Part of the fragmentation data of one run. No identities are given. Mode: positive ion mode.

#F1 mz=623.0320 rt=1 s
           m/e    rel_int (%)
       125.994              4
       287.948              5
       289.945              8
       290.929              4
       291.937              4
       331.956             13
       333.945              4
       351.961              9
       353.957              5
       373.964              4
       393.971             24
       395.963              5
       413.979             14
       415.973             12
       455.989             21
       457.981              7
       475.993             23
       477.989             42
       478.993              5
       540.007            100
       541.012             14
       558.019             34
       559.019              5
       623.031             96

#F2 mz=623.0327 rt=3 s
           m/e    rel_int (%)
       125.995              5
       269.932              4
       287.949              5
       289.947              9
       290.930              4
       291.937              5
       331.951             11
       333.949              4
       351.961              9
       353.959              6
       373.964              4
       393.969             22
       395.964              4
       413.975             17
       415.967             14
       416.957              4
       455.990             21
       457.982              7
       475.994             23
       477.989             38
       478.983              6
       540.005            100
       541.007             13
       558.017             35
       559.020              5
       623.033             96

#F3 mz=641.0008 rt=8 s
           m/e    rel_int (%)
       314.064             25
       602.024            100
       603.053             26
       641.007             29

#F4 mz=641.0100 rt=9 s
           m/e    rel_int (%)
       288.920             25
       420.945             23
       457.223             22
       601.570             20
       602.024            100
       622.037             31

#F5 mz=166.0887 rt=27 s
           m/e    rel_int (%)
       103.058             67
       104.060             12
       105.060              5
       119.076              6
       120.084            100
       121.088             10

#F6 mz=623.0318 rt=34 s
           m/e    rel_int (%)
       269.939              5
       287.949              6
       289.943              7
       290.925              6
       311.948              5
       329.957              4
       331.957             12
       351.957              9
       353.956              4
       373.965              5
       393.970             25
       395.965              7
       413.974             15
       415.973             17
       455.989             22
       457.981              8
       475.992             27
       477.990             45
       478.983              6
       540.005            100
       541.009             13
       558.017             35
       559.021              4
       623.032             95

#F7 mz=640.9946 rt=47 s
           m/e    rel_int (%)
       166.058             22
       602.039            100

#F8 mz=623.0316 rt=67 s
           m/e    rel_int (%)
       245.940              4
       269.937              4
       287.950              5
       289.944              9
       290.926              5
       331.954             15
       333.949              5
       351.959             10
       352.947              5
       353.956              5
       373.966              7
       393.970             24
       395.967              5
       413.977             17
       415.971             15
       455.988             25
       457.984              7
       475.993             23
       477.989             39
       478.983              7
       540.006            100
       541.009             13
       558.017             34
       559.024              5
       623.033             92

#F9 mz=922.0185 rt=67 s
           m/e    rel_int (%)
       159.035              6
       301.152              7
       587.478              6
       922.015            100

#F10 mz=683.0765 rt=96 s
           m/e    rel_int (%)
       325.133              5
       359.021              5
       359.241              6
       393.989              5
       399.272              4
       415.972              5
       455.983              7
       477.982              5
       540.012              8
       621.870             13
       622.030            100
       623.004             13
       623.042             17

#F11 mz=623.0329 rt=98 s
           m/e    rel_int (%)
       125.995              5
       287.946              4
       289.943              8
       331.953             11
       351.960             11
       353.956              7
       373.964              4
       393.971             23
       413.978             13
       415.975             14
       455.987             19
       457.987              8
       475.995             24
       477.988             36
       478.983              5
       540.006            100
       541.013             10
       558.017             36
       559.015              4
       623.032             90

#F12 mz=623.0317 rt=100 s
           m/e    rel_int (%)
       269.938              6
       287.950              5
       289.947              7
       291.940              4
       309.951              4
       329.959              5
       331.956             11
       333.951              5
       349.962              4
       351.963             10
       353.961              5
       393.971             24
       395.968              4
       413.978             16
       415.973             17
       455.986             22
       457.985              8
       475.995             26
       477.988             38
       478.991              6
       540.006            100
       541.010             13
       558.015             35
       559.021              5
       623.032             91

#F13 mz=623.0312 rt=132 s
           m/e    rel_int (%)
       248.980              5
       269.938              5
       287.948              4
       289.943              8
       290.928              6
       291.940              7
       329.963              4
       331.955             11
       333.953              5
       351.963             11
       353.954              5
       373.966              5
       393.971             24
       395.968              5
       413.977             16
       415.974             15
       455.988             21
       457.983              6
       475.994             27
       477.987             37
       478.986              5
       540.006            100
       541.008             12
       558.020             36
       559.028              4
       623.032             91

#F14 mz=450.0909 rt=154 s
           m/e    rel_int (%)
       133.067             22
       165.055              6
       167.016              6
       182.985              6
       224.040              6
       247.082              7
       274.061            100
       274.977              6
       275.071             17
       339.223              7
       371.072             11
       372.080              6

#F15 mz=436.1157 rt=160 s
           m/e    rel_int (%)
       133.066             31
       274.065            100
       275.067             15

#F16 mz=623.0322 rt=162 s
           m/e    rel_int (%)
       125.994              6
       269.936              5
       274.932              5
       287.947              6
       289.942              8
       290.926              6
       311.948              5
       329.958              6
       331.953             13
       349.960              5
       351.959              9
       352.943              5
       353.951              5
       373.964              6
       391.974              4
       393.969             28
       411.984              5
       413.975             17
       415.971             16
       455.987             25
       457.982              7
       475.993             24
       477.990             40
       478.983              6
       540.006            100
       541.010             13
       558.016             35
       559.026              4
       623.031             85

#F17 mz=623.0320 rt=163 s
           m/e    rel_int (%)
       125.996              4
       204.977              5
       269.936              5
       287.946              5
       289.942              8
       331.956             14
       351.963             10
       353.960              4
       373.966              5
       393.972             24
       413.977             15
       415.974             15
       455.988             18
       457.983              5
       475.993             23
       477.990             33
       478.983              5
       539.897              4
       540.006            100
       541.011             12
       558.019             34
       623.032             83

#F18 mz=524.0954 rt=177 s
           m/e    rel_int (%)
       160.054              4
       191.075              6
       192.054              6
       192.080              8
       316.039             57
       317.045             11
       347.975              5
       348.063            100
       349.058             22
       350.066              7
       391.060              4

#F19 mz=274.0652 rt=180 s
           m/e    rel_int (%)
       133.065             21
       134.067              5
       149.058              9
       165.054             66
       166.059              8
       274.064            100

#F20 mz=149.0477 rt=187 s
           m/e    rel_int (%)
       104.984             32
       132.970             38
       133.019            100
       143.986             35

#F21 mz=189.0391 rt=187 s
           m/e    rel_int (%)
       133.014              8
       149.050              6
       151.023             16
       167.055             12
       169.003              6
       169.037            100
       170.002              4
       170.036             27

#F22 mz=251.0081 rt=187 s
           m/e    rel_int (%)
       128.055              5
       150.968              4
       191.015              8
       205.007              5
       206.981             10
       210.983              5
       216.050              4
       224.993              6
       226.980              4
       227.035            100
       228.036             15
       229.011             23
       231.011             12
       241.028             15
       243.001             29
       243.997              7
       244.994              5
       245.049              7
       249.031              4

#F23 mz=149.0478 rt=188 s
           m/e    rel_int (%)
       115.009            100
       134.016             71
       138.976             53
       139.982             56

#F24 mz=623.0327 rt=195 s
           m/e    rel_int (%)
       125.993              4
       204.975              4
       269.941              6
       287.951              6
       289.944             10
       290.928              7
       291.946              5
       311.948              4
       329.959              6
       331.956             15
       333.948              5
       349.968              4
       351.962             10
       352.941              4
       353.952              7
       373.966              6
       393.970             25
       413.977             18
       415.969             15
       416.960              4
       455.990             22
       457.982              8
       475.993             25
       477.991             45
       478.984              6
       540.005            100
       541.006             14
       558.016             38
       559.028              5
       623.033             98

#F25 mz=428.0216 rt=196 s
           m/e    rel_int (%)
       271.105              4
       315.927              4
       316.038            100
       317.044             20
       348.065             37
       349.072              8

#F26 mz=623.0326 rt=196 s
           m/e    rel_int (%)
       204.976              5
       287.947              9
       289.941              8
       290.928              5
       291.942              5
       309.954              4
       311.951              4
       329.961              5
       331.953             13
       333.950              4
       351.960             13
       353.958              6
       393.970             24
       413.978             17
       415.971             15
       455.989             23
       457.984              6
       475.996             22
       477.989             44
       478.989              4
       540.006            100
       541.013             13
       558.016             35
       559.023              4
       623.032             99

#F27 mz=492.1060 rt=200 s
           m/e    rel_int (%)
       162.045              5
       191.071             65
       192.078              8
       283.994              7
       284.047             71
       285.053              9
       286.051              6
       287.031              4
       300.041             26
       301.046              7
       315.995              6
       316.075            100
       317.079             19
       318.071              7
       332.068             41
       333.076              6
       492.112              8

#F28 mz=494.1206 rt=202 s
           m/e    rel_int (%)
       132.069              4
       146.078              5
       147.080              5
       159.044             12
       165.051              4
       191.071            100
       192.028              6
       192.073             18
       222.039              5
       234.073              5
       274.056             12
       283.992              4
       284.049             33
       285.056             14
       299.988              5
       300.047             36
       301.050             18
       302.047              8
       310.972              5
       316.027              6
       316.076             60
       316.118              6
       317.041              5
       317.080             12
       318.074             12
       332.021              8
       332.070             58
       333.040              7
       334.069              5
       363.000              4
       408.237              4

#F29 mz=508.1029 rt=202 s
           m/e    rel_int (%)
        97.034              4
       116.079              4
       133.094              4
       143.036              6
       159.049              6
       169.024              4
       170.021              4
       191.072            100
       192.069              8
       199.032              9
       274.040              6
       274.067             14
       276.929              4
       294.937              4
       300.041             39
       301.055              4
       332.006              6
       332.067             72
       333.076             13
       339.226              5

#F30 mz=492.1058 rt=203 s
           m/e    rel_int (%)
       159.047              4
       191.072              9
       284.004              8
       284.049             64
       285.031              7
       285.052              7
       300.046              6
       316.076            100
       317.073             11
       332.066              7

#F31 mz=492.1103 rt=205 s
           m/e    rel_int (%)
       141.008              4
       147.121              5
       182.087              4
       191.065              9
       200.089              4
       206.993              4
       227.064              6
       234.042              4
       242.043              5
       273.974              4
       284.048             35
       285.050             14
       286.037              5
       300.048              6
       311.071              5
       316.008              7
       316.072            100
       317.077             17
       318.077              9
       331.060              4
       333.004              4
       358.086              7
       375.095              4
       492.109              7

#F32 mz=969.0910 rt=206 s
           m/e    rel_int (%)
       316.034             13
       348.064             98
       349.067             22
       350.064              7
       621.924             10
       622.034            100
       623.021             16

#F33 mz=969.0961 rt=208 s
           m/e    rel_int (%)
       316.038              9
       348.064             83
       349.067             14
       621.925              8
       622.027            100
       623.030             16

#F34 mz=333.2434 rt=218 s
           m/e    rel_int (%)
       102.044              6
       149.063              8
       173.036              6
       173.130              4
       181.133              5
       184.115              5
       185.111              5
       207.030              5
       209.109              5
       210.100              8
       211.134              5
       213.114              5
       225.067              6
       227.081             13
       227.114             22
       228.101              5
       228.129              5
       231.085              5
       237.096              5
       239.087              6
       240.097             18
       241.097             19
       243.215              5
       255.014              7
       255.112            100
       256.120             14
       257.118             15
       261.017              5
       265.002              5
       268.050              7
       268.092              5
       273.106              5
       283.107             10
       285.121              5
       300.046              6
       331.221              6

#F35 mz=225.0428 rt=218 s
           m/e    rel_int (%)
        95.096             90
       152.961            100
       166.045             78

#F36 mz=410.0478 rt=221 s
           m/e    rel_int (%)
        95.067              7
       125.002              5
       135.082              5
       138.067              5
       159.042              6
       160.043              8
       191.035             11
       191.078              8
       197.131              5
       200.927              6
       207.001              7
       210.088              5
       235.061              7
       255.092              6
       316.048              6
       319.187              6
       323.099              5
       331.020              7
       333.032              5
       337.196              7
       339.219              8
       342.032              5
       345.092              5
       377.912              9
       378.022            100
       378.440              5
       379.018             19
       380.016             12
       410.049             22

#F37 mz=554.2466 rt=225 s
           m/e    rel_int (%)
       148.004              1
       223.062              2
       283.090              1
       356.064              2
       357.065              1
       382.143              2
       410.276              1
       426.172              1
       428.191              2
       492.237              1
       500.076              1
       500.183              2
       500.219              4
       501.204              2
       502.208              1
       504.255              1
       506.228              1
       516.173              1
       518.141              2
       518.233             10
       519.214              3
       536.240             17
       537.163              1
       537.226              6
       538.238              2
       539.177              1
       542.248              1
       554.247            100

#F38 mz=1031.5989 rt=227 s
           m/e    rel_int (%)
       337.259              7
       462.149              5
       462.267            100
       463.268             29
       464.265             10
       480.275             20
       481.280             11
       498.294              6

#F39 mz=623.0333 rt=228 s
           m/e    rel_int (%)
       289.944              9
       290.930              5
       291.940              7
       311.950              4
       329.959              5
       331.955             12
       333.948              5
       351.958             10
       353.955              5
       373.961              4
       393.969             27
       395.966              4
       413.976             21
       415.972             14
       455.989             22
       457.985              7
       475.994             28
       477.989             42
       478.976              5
       540.006            100
       541.012             12
       558.017             36
       623.031             84

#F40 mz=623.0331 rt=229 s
           m/e    rel_int (%)
       269.937              5
       287.948              6
       289.944              5
       290.926              6
       291.939              6
       309.953              5
       331.952             14
       351.957              9
       353.956              6
       391.976              4
       393.971             24
       413.978             16
       415.970             14
       455.987             21
       457.981              6
       475.994             24
       477.990             38
       478.986              6
       540.006            100
       541.010             12
       558.017             36
       559.023              4
       623.034             85

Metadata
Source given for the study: animalia
Instrument: maXis
Preparation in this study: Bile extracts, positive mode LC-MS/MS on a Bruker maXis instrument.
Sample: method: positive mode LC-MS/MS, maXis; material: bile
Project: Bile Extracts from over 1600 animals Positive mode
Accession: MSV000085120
